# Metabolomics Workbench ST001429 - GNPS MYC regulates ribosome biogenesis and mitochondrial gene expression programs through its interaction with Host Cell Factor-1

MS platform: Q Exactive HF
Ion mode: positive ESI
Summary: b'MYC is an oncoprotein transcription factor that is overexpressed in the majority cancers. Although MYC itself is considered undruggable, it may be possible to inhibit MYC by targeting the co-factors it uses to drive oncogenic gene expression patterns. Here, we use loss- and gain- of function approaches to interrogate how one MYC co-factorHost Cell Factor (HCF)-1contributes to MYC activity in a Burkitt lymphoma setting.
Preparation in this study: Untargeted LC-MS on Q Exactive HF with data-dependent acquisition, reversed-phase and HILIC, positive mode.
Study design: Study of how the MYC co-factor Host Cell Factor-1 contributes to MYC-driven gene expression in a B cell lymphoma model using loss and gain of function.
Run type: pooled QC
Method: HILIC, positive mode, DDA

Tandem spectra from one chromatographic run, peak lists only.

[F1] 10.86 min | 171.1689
85.0285=2 103.0390=14 111.1478=4 171.1689=100

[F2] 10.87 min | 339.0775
102.0171=5 135.9238=6 174.0131=13 174.9978=11 192.0244=100

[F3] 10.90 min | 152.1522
52.8941=3 99.0809=3 118.0034=3 124.1430=3 129.0202=3 152.1522=100

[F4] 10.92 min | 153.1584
66.1155=22 68.1296=15 153.1584=100

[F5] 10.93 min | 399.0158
90.0271=6 162.0195=6 207.9975=27 214.0063=7 229.9796=41 237.7481=6 380.0592=8 381.9901=21 399.0137=100

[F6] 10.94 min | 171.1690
85.0285=3 103.0390=14 111.1478=3 171.1690=100

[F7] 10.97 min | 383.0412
50.9982=5 101.0038=5 174.0131=10 174.9980=8 192.0243=24 214.0065=100 366.0132=37 383.0410=94

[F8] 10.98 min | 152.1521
110.0601=6 129.0205=4 152.1524=100

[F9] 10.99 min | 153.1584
66.1155=23 68.1296=15 153.1584=100

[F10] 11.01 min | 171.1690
85.0284=2 103.0390=14 111.1479=4 171.1690=100

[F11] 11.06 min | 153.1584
66.1155=23 68.1296=15 153.1584=100

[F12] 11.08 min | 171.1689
85.0284=2 103.0390=15 111.1478=4 171.1689=100

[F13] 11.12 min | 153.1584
66.1155=22 68.1296=15 153.1584=100

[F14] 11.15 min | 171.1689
85.0285=3 88.9525=1 103.0390=15 111.1478=4 171.1689=100

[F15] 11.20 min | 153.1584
153.1291=1 153.1354=1 153.1584=100 153.1874=1

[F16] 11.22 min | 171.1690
85.0285=2 88.9526=1 103.0390=14 111.1479=4 171.1690=100

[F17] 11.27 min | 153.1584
66.1156=22 68.1296=15 153.1585=100

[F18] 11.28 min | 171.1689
85.0285=3 88.9528=1 103.0390=14 111.1479=4 171.1690=100

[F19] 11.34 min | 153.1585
66.1155=23 68.1296=14 130.0170=1 153.1585=100

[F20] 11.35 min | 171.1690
85.0285=2 88.9527=1 103.0390=14 111.1479=4 171.1689=100

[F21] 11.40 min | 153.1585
66.1155=21 68.1296=14 130.0170=1 153.1584=100

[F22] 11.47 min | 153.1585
66.1156=24 68.1296=15 101.0889=1 141.8556=1 153.1585=100

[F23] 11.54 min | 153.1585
73.9748=1 80.1005=1 130.0165=1 153.1584=100

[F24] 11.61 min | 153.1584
66.1155=23 68.1296=15 130.0167=2 153.1584=100

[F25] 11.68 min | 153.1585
104.9157=1 130.0173=2 153.1585=100

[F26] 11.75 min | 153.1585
112.0057=2 130.0169=3 153.1584=100

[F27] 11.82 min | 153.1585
51.4772=1 66.1156=24 68.1296=16 102.5402=1 119.6180=1 130.0169=2 153.1585=100

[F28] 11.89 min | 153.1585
78.9824=1 129.9327=2 130.0172=3 153.1585=100

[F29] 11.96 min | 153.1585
67.9727=2 73.9401=2 79.9854=2 83.1033=2 130.0170=4 153.1585=100

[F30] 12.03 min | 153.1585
92.9300=2 130.0169=4 132.0279=3 153.1585=100
